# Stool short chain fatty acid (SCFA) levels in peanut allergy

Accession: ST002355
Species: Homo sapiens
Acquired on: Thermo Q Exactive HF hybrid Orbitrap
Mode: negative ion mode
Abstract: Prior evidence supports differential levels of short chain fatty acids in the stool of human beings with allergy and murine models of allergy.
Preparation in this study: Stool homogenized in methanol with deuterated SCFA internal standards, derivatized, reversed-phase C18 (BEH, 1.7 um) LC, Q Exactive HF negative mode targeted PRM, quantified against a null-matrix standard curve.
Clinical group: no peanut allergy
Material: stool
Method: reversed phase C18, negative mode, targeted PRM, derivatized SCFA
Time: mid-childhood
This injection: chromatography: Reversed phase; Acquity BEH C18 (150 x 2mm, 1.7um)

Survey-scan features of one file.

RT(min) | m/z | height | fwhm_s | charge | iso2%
9.47 | 417.1170 | 2.0e4 | 2 | - | -
9.47 | 267.9089 | 1.1e4 | 11 | - | -
9.47 | 182.8994 | 1.1e4 | 11 | - | -
9.47 | 322.8871 | 8.2e3 | 12 | - | -
9.47 | 257.9086 | 7.5e3 | 11 | - | -
9.47 | 355.1120 | 4.2e3 | 5 | - | -
9.47 | 161.9128 | 3.9e3 | 7 | - | -
9.47 | 280.8985 | 1.5e4 | 10 | - | -
9.47 | 459.1276 | 1.3e4 | 4 | - | -
9.47 | 490.0970 | 1.1e4 | 2 | - | -
9.47 | 287.9058 | 6.8e3 | 12 | - | -
9.47 | 246.9363 | 5.6e3 | 11 | - | -
9.47 | 320.9039 | 5.3e3 | 11 | - | -
9.47 | 345.1712 | 5.1e3 | 2 | - | -
9.47 | 257.8193 | 4.9e3 | 10 | - | -
9.47 | 383.2080 | 4.7e3 | 2 | - | -
9.47 | 396.9901 | 4.0e3 | 1 | - | -
9.47 | 180.8123 | 3.9e3 | 2 | - | -
9.47 | 495.0888 | 1.7e4 | 2 | - | -
9.47 | 414.0923 | 1.2e4 | 3 | - | -
9.47 | 368.0866 | 7.5e3 | 3 | - | -
9.47 | 157.8715 | 6.0e3 | 3 | - | -
9.47 | 273.9235 | 5.1e3 | 10 | - | -
9.48 | 265.9108 | 1.8e4 | 12 | - | -
9.48 | 463.0780 | 1.1e4 | 2 | - | -
9.48 | 325.8624 | 8.9e3 | 12 | - | -
9.48 | 366.1441 | 6.9e3 | 11 | - | -
9.48 | 417.9255 | 5.1e3 | 8 | - | -
9.48 | 241.1445 | 4.4e3 | 6 | - | -
9.48 | 199.0971 | 3.7e3 | 8 | - | -
9.49 | 163.8966 | 8.6e3 | 11 | - | -
9.49 | 429.8599 | 7.2e3 | 11 | - | -
9.49 | 327.1639 | 1.1e4 | 5 | - | -
9.49 | 235.9910 | 9.7e3 | 6 | - | -
9.49 | 436.8774 | 7.7e3 | 12 | - | -
9.49 | 341.1795 | 4.0e3 | 8 | - | -
9.50 | 296.8905 | 1.1e4 | 2 | - | -
9.50 | 182.9210 | 6.8e3 | 13 | - | -
9.50 | 311.8337 | 6.1e3 | 9 | - | -
9.50 | 299.1599 | 5.1e3 | 7 | - | -
9.50 | 230.7664 | 1.1e4 | 2 | - | -
9.50 | 227.1288 | 1.0e4 | 3 | - | -
9.50 | 162.8926 | 7.4e3 | 12 | - | -
9.50 | 209.9186 | 5.5e3 | 12 | - | -
9.50 | 314.8510 | 5.0e3 | 3 | - | -
9.50 | 156.8941 | 4.8e3 | 8 | - | -
9.51 | 246.8863 | 1.8e4 | 14 | - | -
9.51 | 433.1282 | 9.0e3 | 6 | - | -
9.51 | 227.0924 | 8.6e3 | 13 | - | -
9.51 | 387.8755 | 7.3e3 | 2 | - | -
9.51 | 181.0160 | 5.3e3 | 6 | - | -
9.52 | 339.0146 | 1.2e4 | 2 | - | -
9.52 | 286.9083 | 1.2e4 | 13 | - | -
9.52 | 400.9096 | 1.2e4 | 3 | - | -
9.53 | 152.0456 | 1.9e4 | 4 | - | -
9.53 | 355.1588 | 1.7e4 | 6 | - | -
9.53 | 394.8917 | 1.3e4 | 3 | - | -
9.53 | 376.0140 | 1.2e4 | 2 | - | -
9.53 | 358.1780 | 1.1e4 | 3 | - | -
9.53 | 226.9973 | 1.1e4 | 12 | - | -
9.53 | 182.9767 | 1.0e4 | 12 | - | -
9.53 | 226.9183 | 1.0e4 | 3 | - | -
9.53 | 365.9849 | 9.7e3 | 2 | - | -
9.54 | 236.4755 | 1.6e4 | 3 | - | -
9.54 | 241.8148 | 1.5e4 | 2 | - | -
9.54 | 196.9465 | 1.4e4 | 25 | - | -
9.54 | 416.0287 | 1.2e4 | 3 | - | -
9.54 | 371.2019 | 2.0e4 | 5 | - | -
9.54 | 382.0505 | 1.7e4 | 4 | - | -
9.54 | 278.0938 | 1.4e4 | 3 | - | -
9.55 | 315.1395 | 2.0e4 | 3 | - | -
9.55 | 274.0935 | 1.7e4 | 3 | - | -
9.55 | 442.0043 | 1.5e4 | 5 | - | -
9.55 | 380.0513 | 1.5e4 | 4 | - | -
9.56 | 349.0488 | 1.5e4 | 4 | - | -
9.56 | 154.9953 | 1.4e4 | 5 | - | -
9.56 | 176.8167 | 1.4e4 | 10 | - | -
9.56 | 363.9882 | 1.8e4 | 5 | - | -
9.56 | 411.0314 | 1.2e4 | 4 | - | -
9.57 | 232.7639 | 1.4e4 | 3 | - | -
9.57 | 338.1035 | 1.3e4 | 4 | - | -
9.57 | 196.9406 | 1.1e4 | 2 | - | -
9.57 | 282.1097 | 1.8e4 | 2 | - | -
9.58 | 226.9973 | 1.4e4 | 2 | - | -
9.58 | 299.0999 | 1.6e4 | 3 | - | -
9.58 | 230.7663 | 1.0e4 | 4 | - | -
9.58 | 151.0392 | 1.2e4 | 19 | - | -
9.59 | 332.9951 | 7.9e3 | 2 | - | -
9.59 | 429.1532 | 5.9e3 | 2 | - | -
9.59 | 334.9927 | 5.3e3 | 2 | - | -
9.59 | 281.1374 | 7.4e3 | 4 | - | -
9.59 | 157.8709 | 5.9e3 | 2 | - | -
9.59 | 322.9141 | 5.7e3 | 18 | - | -
9.59 | 180.9230 | 4.4e3 | 15 | - | -
9.60 | 266.1309 | 1.4e4 | 3 | - | -
9.60 | 329.2337 | 1.3e4 | 3 | - | -
9.60 | 387.8758 | 6.4e3 | 6 | - | -
9.60 | 200.9328 | 4.3e3 | 46 | - | -
9.60 | 248.8908 | 3.6e3 | 1 | - | -
9.60 | 242.1761 | 5.8e3 | 13 | - | -
9.60 | 228.9601 | 5.8e3 | 2 | - | -
9.60 | 175.9680 | 5.2e3 | 68 | - | -
9.60 | 417.9255 | 4.9e3 | 25 | - | -
9.60 | 297.0616 | 3.5e3 | 6 | - | -
9.61 | 312.1363 | 1.8e4 | 3 | - | -
9.61 | 380.1240 | 1.0e4 | 2 | - | -
9.61 | 174.9142 | 6.9e3 | 8 | - | -
9.61 | 188.9326 | 4.6e3 | 54 | - | -
9.61 | 214.8791 | 4.3e3 | 3 | - | -
9.61 | 188.9070 | 4.0e3 | 2 | - | -
9.61 | 183.9126 | 3.8e3 | 21 | - | -
9.61 | 227.1287 | 1.1e4 | 4 | - | -
9.61 | 437.8489 | 5.2e3 | 65 | - | -
9.61 | 351.9010 | 4.5e3 | 3 | - | -
9.61 | 174.9257 | 4.4e3 | 9 | - | -
9.61 | 183.0269 | 3.7e3 | 27 | - | -
9.62 | 336.1761 | 5.2e3 | 4 | - | -
9.62 | 295.8820 | 4.2e3 | 3 | - | -
9.62 | 327.8596 | 3.7e3 | 6 | - | -
9.62 | 239.0558 | 9.3e3 | 4 | - | -
9.62 | 445.8321 | 3.5e3 | 6 | - | -
9.62 | 249.0303 | 3.5e3 | 10 | - | -
9.63 | 174.9966 | 6.2e3 | 13 | - | -
9.63 | 309.8703 | 4.3e3 | 15 | - | -
9.63 | 325.1483 | 3.9e3 | 4 | - | -
9.63 | 334.8808 | 3.6e3 | 3 | - | -
9.63 | 190.8879 | 6.1e3 | 76 | - | -
9.63 | 154.9897 | 4.9e3 | 58 | - | -
9.63 | 393.8500 | 4.1e3 | 2 | - | -
9.64 | 341.1431 | 1.5e4 | 10 | - | -
9.64 | 254.9211 | 6.0e3 | 5 | - | -
9.64 | 227.9817 | 5.7e3 | 31 | - | -
9.64 | 182.9880 | 5.4e3 | 78 | - | -
9.64 | 244.9478 | 3.5e3 | 3 | - | -
9.65 | 268.8687 | 4.7e3 | 49 | - | -
9.65 | 388.8591 | 4.3e3 | 16 | - | -
9.65 | 261.9199 | 3.9e3 | 6 | - | -
9.66 | 157.8716 | 7.0e3 | 3 | - | -
9.66 | 201.1128 | 6.3e3 | 29 | - | -
9.66 | 198.0789 | 3.6e3 | 6 | - | -
9.66 | 241.1445 | 1.9e4 | 8 | 1 | -
9.67 | 171.9800 | 7.2e3 | 4 | - | -
9.67 | 215.1286 | 7.1e3 | 23 | - | -
9.67 | 157.8714 | 5.6e3 | 1 | - | -
9.67 | 171.8312 | 5.3e3 | 5 | - | -
9.67 | 359.0751 | 3.8e3 | 2 | - | -
9.67 | 218.9701 | 3.6e3 | 3 | - | -
9.67 | 284.9249 | 3.8e3 | 7 | - | -
9.67 | 204.9366 | 3.7e3 | 4 | - | -
9.67 | 162.9817 | 3.7e3 | 4 | - | -
9.67 | 187.1334 | 3.6e3 | 13 | - | -
9.68 | 318.9525 | 3.7e3 | 7 | - | -
9.68 | 171.1020 | 3.7e3 | 11 | - | -
9.69 | 157.8711 | 5.4e3 | 2 | - | -
9.69 | 241.9136 | 3.6e3 | 10 | - | -
9.69 | 466.8744 | 3.6e3 | 14 | - | -
9.69 | 160.9147 | 3.5e3 | 2 | - | -
9.69 | 277.9066 | 3.5e3 | 8 | - | -
9.69 | 334.8809 | 3.5e3 | 10 | - | -
9.70 | 185.0062 | 4.8e3 | 38 | - | -
9.70 | 355.1589 | 1.6e4 | 10 | - | -
9.70 | 253.1446 | 4.2e3 | 3 | - | -
9.71 | 171.8312 | 5.4e3 | 6 | - | -
9.71 | 432.0856 | 5.2e3 | 3 | - | -
9.71 | 315.8335 | 5.1e3 | 3 | - | -
9.71 | 453.9269 | 3.6e3 | 6 | - | -
9.71 | 235.9901 | 9.3e3 | 7 | - | -
9.71 | 438.2795 | 6.3e3 | 10 | - | -
9.71 | 209.8335 | 4.7e3 | 13 | - | -
9.71 | 187.9339 | 3.8e3 | 18 | - | -
9.72 | 309.0997 | 1.1e4 | 3 | - | -
9.72 | 254.9058 | 4.5e3 | 29 | - | -
9.72 | 318.0926 | 1.7e4 | 3 | - | -
9.72 | 225.9155 | 5.7e3 | 43 | - | -
9.73 | 440.1329 | 5.7e3 | 2 | - | -
9.73 | 290.8989 | 3.6e3 | 3 | - | -
9.73 | 235.8630 | 8.1e3 | 4 | - | -
9.73 | 393.8499 | 3.9e3 | 19 | - | -
9.73 | 228.9601 | 3.5e3 | 10 | - | -
9.74 | 437.2760 | 2.0e4 | 13 | - | -
9.74 | 336.1569 | 8.7e3 | 3 | - | -
9.74 | 315.0740 | 8.3e3 | 3 | - | -
9.74 | 157.8714 | 5.1e3 | 4 | - | -
9.74 | 185.0813 | 4.7e3 | 44 | - | -
9.74 | 322.9046 | 4.7e3 | 65 | - | -
9.74 | 166.0138 | 4.2e3 | 4 | - | -
9.74 | 267.8871 | 3.8e3 | 8 | - | -
9.75 | 186.9335 | 3.6e3 | 11 | - | -
9.75 | 150.9460 | 4.0e3 | 9 | - | -
9.75 | 321.9118 | 3.7e3 | 2 | - | -
9.76 | 197.9398 | 6.6e3 | 35 | - | -
9.76 | 351.9011 | 4.0e3 | 18 | - | -
9.76 | 222.0882 | 1.5e4 | 7 | - | -
9.76 | 431.2291 | 6.5e3 | 3 | - | -
9.76 | 411.8940 | 5.5e3 | 82 | - | -
9.76 | 343.1224 | 4.2e3 | 19 | - | -
9.76 | 165.8937 | 3.8e3 | 11 | - | -
9.76 | 327.8594 | 3.6e3 | 2 | - | -
9.77 | 343.1587 | 1.9e4 | 4 | 1 | -
9.77 | 235.9905 | 9.4e3 | 5 | - | -
9.77 | 297.2440 | 4.6e3 | 10 | - | -
9.77 | 161.9128 | 3.8e3 | 7 | - | -
9.77 | 356.8881 | 3.8e3 | 5 | - | -
9.77 | 248.9000 | 3.6e3 | 13 | - | -
9.77 | 181.0863 | 4.6e3 | 13 | - | -
9.77 | 184.8967 | 4.4e3 | 4 | - | -
9.78 | 191.1072 | 4.1e3 | 2 | - | -
9.78 | 306.0346 | 1.6e4 | 3 | - | -
9.78 | 436.3073 | 6.1e3 | 2 | - | -
9.78 | 390.3018 | 4.7e3 | 2 | - | -
9.78 | 213.0150 | 3.6e3 | 4 | - | -
9.79 | 311.8522 | 4.6e3 | 50 | - | -
9.79 | 345.0955 | 4.3e3 | 2 | - | -
9.79 | 407.1878 | 3.6e3 | 5 | - | -
9.79 | 159.8860 | 3.6e3 | 8 | - | -
9.80 | 450.2251 | 1.1e4 | 3 | - | -
9.80 | 235.8617 | 8.8e3 | 5 | - | -
9.80 | 157.8715 | 6.2e3 | 4 | - | -
9.80 | 180.9293 | 4.8e3 | 17 | - | -
9.80 | 360.1731 | 4.7e3 | 2 | - | -
9.80 | 297.0621 | 4.3e3 | 5 | - | -
9.80 | 207.8777 | 3.5e3 | 16 | - | -
9.80 | 171.8312 | 6.6e3 | 5 | - | -
9.80 | 432.8657 | 3.7e3 | 3 | - | -
9.81 | 336.0453 | 1.3e4 | 3 | - | -
9.81 | 239.1286 | 4.7e3 | 10 | - | -
9.81 | 218.8535 | 4.6e3 | 17 | - | -
9.81 | 174.9257 | 4.6e3 | 19 | - | -
9.81 | 291.8840 | 6.5e3 | 77 | - | -
9.81 | 187.8882 | 3.8e3 | 2 | - | -
9.82 | 314.8510 | 4.6e3 | 14 | - | -
9.82 | 174.0014 | 4.5e3 | 70 | - | -
9.82 | 445.8321 | 4.2e3 | 7 | - | -
9.82 | 340.8864 | 3.8e3 | 3 | - | -
9.82 | 481.3177 | 5.4e3 | 3 | - | -
9.82 | 244.9478 | 4.5e3 | 37 | - | -
9.83 | 295.8820 | 3.7e3 | 6 | - | -
9.83 | 287.9129 | 3.6e3 | 2 | - | -
9.83 | 492.8061 | 3.5e3 | 8 | - | -
9.84 | 157.8709 | 5.3e3 | 5 | - | -
9.84 | 307.8562 | 3.9e3 | 5 | - | -
9.84 | 382.8618 | 4.0e3 | 9 | - | -
9.84 | 254.8922 | 3.6e3 | 3 | - | -
9.84 | 240.9028 | 3.5e3 | 14 | - | -
9.85 | 322.8934 | 3.9e3 | 12 | - | -
9.86 | 254.1762 | 6.1e3 | 3 | - | -
9.86 | 367.1365 | 4.0e3 | 8 | - | -
9.86 | 392.8697 | 3.5e3 | 3 | - | -
9.87 | 159.9811 | 5.4e3 | 26 | - | -
9.87 | 387.1150 | 4.7e3 | 16 | - | -
9.87 | 222.8990 | 4.7e3 | 67 | - | -
9.87 | 166.9260 | 4.2e3 | 19 | - | -
9.87 | 327.8595 | 4.0e3 | 6 | - | -
9.87 | 341.9059 | 3.6e3 | 2 | - | -
9.87 | 390.1676 | 1.3e4 | 3 | - | -
9.87 | 180.9293 | 4.2e3 | 7 | - | -
9.87 | 314.8510 | 4.0e3 | 18 | - | -
9.87 | 329.1600 | 3.9e3 | 9 | - | -
9.88 | 235.9903 | 9.9e3 | 15 | - | -
9.88 | 272.0937 | 5.8e3 | 2 | - | -
9.88 | 181.0157 | 5.1e3 | 36 | - | -
9.88 | 207.9841 | 3.8e3 | 14 | - | -
9.88 | 259.8561 | 3.6e3 | 13 | - | -
9.88 | 174.9154 | 3.6e3 | 2 | - | -
9.88 | 407.1879 | 3.8e3 | 3 | - | -
9.88 | 389.8919 | 3.5e3 | 6 | - | -
9.89 | 395.1513 | 6.8e3 | 8 | - | -
9.89 | 157.8716 | 5.9e3 | 6 | - | -
9.89 | 234.7615 | 4.5e3 | 9 | - | -
9.89 | 222.9155 | 4.0e3 | 27 | - | -
9.90 | 370.9746 | 5.5e3 | 3 | - | -
9.90 | 324.8591 | 4.7e3 | 29 | - | -
9.90 | 343.0463 | 4.4e3 | 3 | - | -
9.90 | 482.9988 | 6.8e3 | 3 | - | -
9.90 | 367.9877 | 5.7e3 | 3 | - | -
9.90 | 197.0603 | 5.4e3 | 3 | - | -
9.90 | 284.9249 | 5.2e3 | 9 | - | -
9.90 | 372.0140 | 4.6e3 | 2 | - | -
9.90 | 415.0114 | 3.6e3 | 2 | - | -
9.91 | 388.0248 | 5.9e3 | 3 | - | -
9.91 | 271.0861 | 1.2e4 | 3 | - | -
9.91 | 316.0941 | 5.1e3 | 2 | - | -
9.91 | 150.9460 | 4.8e3 | 30 | - | -
9.91 | 355.1225 | 3.7e3 | 6 | - | -
9.91 | 379.9222 | 3.5e3 | 22 | - | -
9.92 | 365.8893 | 5.3e3 | 28 | - | -
9.92 | 337.8890 | 4.5e3 | 40 | - | -
9.92 | 329.1599 | 3.7e3 | 4 | - | -
9.93 | 235.8603 | 8.1e3 | 5 | - | -
9.93 | 297.0618 | 3.8e3 | 6 | - | -
9.93 | 162.9817 | 3.7e3 | 11 | - | -
9.94 | 325.1664 | 4.8e3 | 7 | - | -
9.94 | 352.8726 | 3.8e3 | 3 | - | -
9.94 | 334.8809 | 3.6e3 | 7 | - | -
9.94 | 174.9965 | 6.1e3 | 15 | - | -
9.94 | 297.2441 | 5.6e3 | 14 | - | -
9.94 | 345.8645 | 3.5e3 | 4 | - | -
9.95 | 187.8883 | 4.2e3 | 8 | - | -
9.95 | 207.0507 | 3.5e3 | 2 | - | -
9.95 | 260.0678 | 5.5e3 | 2 | - | -
9.95 | 381.1924 | 3.9e3 | 3 | - | -
9.96 | 370.1412 | 1.7e4 | 3 | - | -
9.96 | 341.1433 | 1.1e4 | 4 | - | -
9.96 | 431.2291 | 4.2e3 | 2 | - | -
9.96 | 319.8880 | 4.2e3 | 7 | - | -
9.96 | 309.8703 | 4.0e3 | 23 | - | -
9.96 | 342.8251 | 3.5e3 | 5 | - | -
9.96 | 157.8714 | 4.7e3 | 1 | - | -
9.96 | 454.8501 | 3.6e3 | 2 | - | -
9.97 | 263.8896 | 4.2e3 | 29 | - | -
9.97 | 235.8630 | 7.6e3 | 3 | - | -
9.97 | 453.9268 | 3.5e3 | 2 | - | -
9.98 | 201.9320 | 5.0e3 | 43 | - | -
9.98 | 432.8657 | 3.9e3 | 6 | - | -
9.98 | 157.8715 | 5.2e3 | 2 | - | -
9.98 | 160.8919 | 4.3e3 | 37 | - | -
9.98 | 327.8595 | 3.7e3 | 11 | - | -
10.00 | 328.1307 | 5.0e3 | 3 | - | -
10.00 | 160.9147 | 3.5e3 | 3 | - | -
10.00 | 336.1761 | 1.0e4 | 6 | - | -
10.00 | 374.1361 | 4.4e3 | 2 | - | -
10.00 | 241.9136 | 4.2e3 | 12 | - | -
10.00 | 237.9076 | 4.2e3 | 8 | - | -
10.01 | 251.1265 | 1.5e4 | 3 | - | -
10.01 | 157.8715 | 4.5e3 | 1 | - | -
10.01 | 170.8325 | 4.0e3 | 13 | - | -
10.01 | 388.8591 | 3.9e3 | 28 | - | -
10.01 | 329.1761 | 1.4e4 | 3 | - | -
10.01 | 333.1357 | 1.2e4 | 15 | - | -
10.01 | 345.1558 | 7.2e3 | 4 | - | -
10.01 | 369.1381 | 3.6e3 | 5 | - | -
10.01 | 267.1440 | 6.4e3 | 16 | - | -
10.01 | 375.1817 | 6.4e3 | 4 | - | -
10.01 | 154.0138 | 3.5e3 | 3 | - | -
10.02 | 356.1621 | 6.5e3 | 3 | - | -
10.02 | 192.9451 | 4.3e3 | 9 | - | -
10.02 | 466.8744 | 4.3e3 | 10 | - | -
10.02 | 274.8858 | 3.8e3 | 17 | - | -
10.02 | 188.8871 | 3.7e3 | 2 | - | -
10.03 | 266.1515 | 1.7e4 | 19 | - | -
10.03 | 397.1638 | 4.1e3 | 3 | - | -
10.03 | 166.9260 | 3.5e3 | 8 | - | -
10.03 | 191.1072 | 3.6e3 | 8 | - | -
10.04 | 196.9465 | 1.2e4 | 13 | - | -
10.04 | 401.1232 | 3.6e3 | 3 | - | -
10.05 | 322.8934 | 3.9e3 | 7 | - | -
10.05 | 159.1019 | 3.7e3 | 8 | - | -
10.05 | 229.9008 | 3.6e3 | 6 | - | -
10.05 | 171.8313 | 5.1e3 | 4 | - | -
10.05 | 252.8836 | 4.8e3 | 15 | - | -
10.05 | 294.9858 | 4.6e3 | 6 | - | -
10.05 | 284.9249 | 3.9e3 | 10 | - | -
10.06 | 235.8616 | 9.2e3 | 8 | - | -
10.06 | 157.8712 | 5.4e3 | 5 | - | -
10.06 | 427.8588 | 5.1e3 | 62 | - | -
10.06 | 186.9334 | 3.9e3 | 7 | - | -
10.06 | 447.8089 | 3.8e3 | 3 | - | -
10.06 | 443.1690 | 5.3e3 | 2 | - | -
10.06 | 180.9292 | 5.0e3 | 38 | - | -
10.06 | 322.9141 | 4.4e3 | 36 | - | -
10.06 | 195.9242 | 4.0e3 | 14 | - | -
10.06 | 209.8335 | 3.9e3 | 13 | - | -
10.06 | 208.9606 | 3.5e3 | 3 | - | -
10.07 | 382.8618 | 4.3e3 | 12 | - | -
10.07 | 159.9383 | 3.7e3 | 8 | - | -
10.07 | 326.1516 | 8.8e3 | 5 | - | -
10.07 | 393.1357 | 5.0e3 | 6 | - | -
10.07 | 159.8931 | 4.6e3 | 35 | - | -
10.07 | 324.8824 | 4.5e3 | 61 | - | -
10.07 | 240.9108 | 4.5e3 | 33 | - | -
10.07 | 187.8883 | 4.1e3 | 5 | - | -
10.07 | 274.9605 | 3.8e3 | 3 | - | -
10.07 | 156.8942 | 3.6e3 | 10 | - | -
10.07 | 243.1601 | 3.5e3 | 3 | - | -
10.08 | 256.1019 | 5.3e3 | 4 | - | -
10.08 | 258.9363 | 4.4e3 | 9 | - | -
10.08 | 345.8645 | 4.4e3 | 18 | - | -
10.08 | 445.8319 | 3.5e3 | 5 | - | -
10.08 | 414.1172 | 1.9e4 | 2 | - | -
10.08 | 324.0895 | 1.1e4 | 4 | - | -
10.08 | 171.8310 | 4.8e3 | 4 | - | -
10.08 | 204.9365 | 3.6e3 | 2 | - | -
10.09 | 355.8619 | 3.5e3 | 4 | - | -
10.09 | 190.9483 | 2.0e4 | 10 | - | -
10.10 | 331.9214 | 6.7e3 | 3 | - | -
10.10 | 329.9233 | 6.4e3 | 2 | - | -
10.10 | 184.8951 | 4.3e3 | 35 | - | -
10.10 | 295.8820 | 3.8e3 | 11 | - | -
10.10 | 341.1962 | 3.7e3 | 5 | - | -
10.10 | 338.8260 | 1.5e4 | 4 | - | -
10.10 | 217.9279 | 1.4e4 | 3 | - | -
10.10 | 342.8216 | 1.3e4 | 4 | - | -
10.10 | 207.9849 | 3.6e3 | 2 | - | -
10.10 | 352.9124 | 3.6e3 | 4 | - | -
10.11 | 215.9300 | 1.5e4 | 3 | - | -
10.11 | 356.8882 | 3.9e3 | 11 | - | -
10.11 | 334.9117 | 3.8e3 | 5 | - | -
10.12 | 419.1118 | 1.9e4 | 2 | 1 | -
10.12 | 330.0847 | 1.8e4 | 3 | - | -
10.12 | 444.0779 | 1.2e4 | 3 | - | -
